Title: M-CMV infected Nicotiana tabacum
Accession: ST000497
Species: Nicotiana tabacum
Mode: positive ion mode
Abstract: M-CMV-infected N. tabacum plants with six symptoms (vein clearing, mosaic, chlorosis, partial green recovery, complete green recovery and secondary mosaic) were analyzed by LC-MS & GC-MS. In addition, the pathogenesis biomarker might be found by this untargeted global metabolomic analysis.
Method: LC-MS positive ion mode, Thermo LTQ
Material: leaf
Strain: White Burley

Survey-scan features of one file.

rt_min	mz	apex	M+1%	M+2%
2.82	423.5	1.1e4	-	-
2.83	405.6	4.9e4	-	-
2.83	442.2	1.6e4	-	-
2.83	176.1	1.5e4	-	-
2.83	314.1	1.2e4	-	-
2.84	266.1	4.8e4	-	-
2.84	340.3	4.8e4	-	-
2.84	317.3	4.0e4	34	-
2.84	375.3	1.5e4	37	-
2.84	271.2	1.3e4	-	-
2.84	339.4	2.5e4	-	-
2.84	403.3	2.1e4	-	-
2.84	341.4	1.9e4	33	-
2.84	434.2	1.4e4	-	-
2.84	782.5	1.3e4	-	-
2.84	324.7	1.1e4	-	-
2.85	257.2	5.4e4	20	-
2.85	511.3	9.7e3	-	-
2.86	303.5	2.2e4	-	-
2.86	522.2	1.0e4	-	-
2.86	504.9	9.9e3	-	-
2.87	425.3	5.7e4	21	-
2.87	188.1	3.1e4	-	-
2.87	367.2	1.3e4	-	-
2.87	469.3	1.2e4	-	-
2.87	85.0	2.2e4	-	-
2.87	337.2	1.6e4	-	-
2.88	293.2	5.3e4	29	-
2.88	287.2	2.9e4	-	-
2.88	356.2	1.4e4	-	-
2.88	213.1	1.2e4	-	-
2.89	522.9	2.1e4	49	-
2.89	462.3	1.5e4	-	-
2.89	372.3	1.2e4	-	-
2.89	553.2	4.0e4	25	10
2.89	209.1	2.8e4	-	-
2.89	505.2	2.6e4	-	-
2.89	178.1	2.5e4	-	-
2.89	373.3	2.5e4	-	-
2.89	286.3	1.9e4	-	-
2.89	346.2	1.3e4	-	-
2.89	575.5	1.1e4	-	-
2.90	523.1	3.2e4	32	-
2.90	222.1	2.8e4	-	-
2.90	368.2	2.0e4	39	-
2.90	311.5	1.8e4	-	-
2.90	227.2	1.3e4	-	-
2.90	326.2	1.1e4	-	-
2.90	395.2	1.1e4	-	-
2.91	317.3	4.8e4	-	-
2.91	116.0	4.4e4	-	-
2.91	166.1	3.5e4	-	-
2.91	602.5	1.7e4	44	-
2.91	380.0	1.5e4	-	-
2.91	226.2	1.3e4	-	-
2.91	192.1	9.8e3	-	-
2.91	219.2	9.7e3	-	-
2.92	321.2	2.8e4	28	-
2.92	343.3	1.2e4	-	-
2.92	338.2	1.2e4	-	-
2.93	240.2	1.2e4	-	-
2.94	445.3	4.8e4	31	22
2.94	423.2	4.1e4	22	-
2.94	483.0	1.0e4	-	-
2.95	390.4	1.4e4	-	-
2.95	365.2	5.4e4	28	-
2.95	404.1	3.9e4	-	-
2.95	360.3	1.5e4	-	-
2.95	518.5	1.1e4	-	-
2.96	105.9	5.6e4	-	-
2.96	212.2	1.7e4	-	-
2.97	399.3	3.5e4	35	-
2.97	216.2	3.5e4	-	-
2.97	364.1	1.9e4	-	-
2.97	465.5	1.7e4	-	-
2.97	480.2	1.0e4	-	-
2.97	369.1	4.1e4	-	-
2.97	523.2	2.4e4	-	-
2.97	103.0	1.7e4	-	-
2.97	541.5	1.5e4	-	-
2.97	330.2	1.3e4	-	-
2.97	592.9	1.3e4	44	-
2.97	592.0	1.3e4	-	-
2.97	787.9	1.3e4	-	-
2.97	591.2	1.2e4	-	-
2.97	276.3	1.2e4	-	-
2.97	789.6	1.1e4	-	-
2.98	431.4	5.6e4	-	-
2.98	317.2	4.4e4	-	-
2.98	524.0	3.5e4	22	25
2.98	319.1	3.4e4	-	-
2.98	522.0	2.9e4	-	-
2.98	635.8	2.9e4	26	-
2.98	275.2	2.7e4	-	-
2.98	521.4	2.6e4	-	-
2.98	629.0	1.9e4	-	-
2.98	381.2	1.8e4	42	-
2.98	462.7	1.5e4	-	-
2.98	590.1	1.5e4	-	-
2.98	604.1	1.5e4	-	-
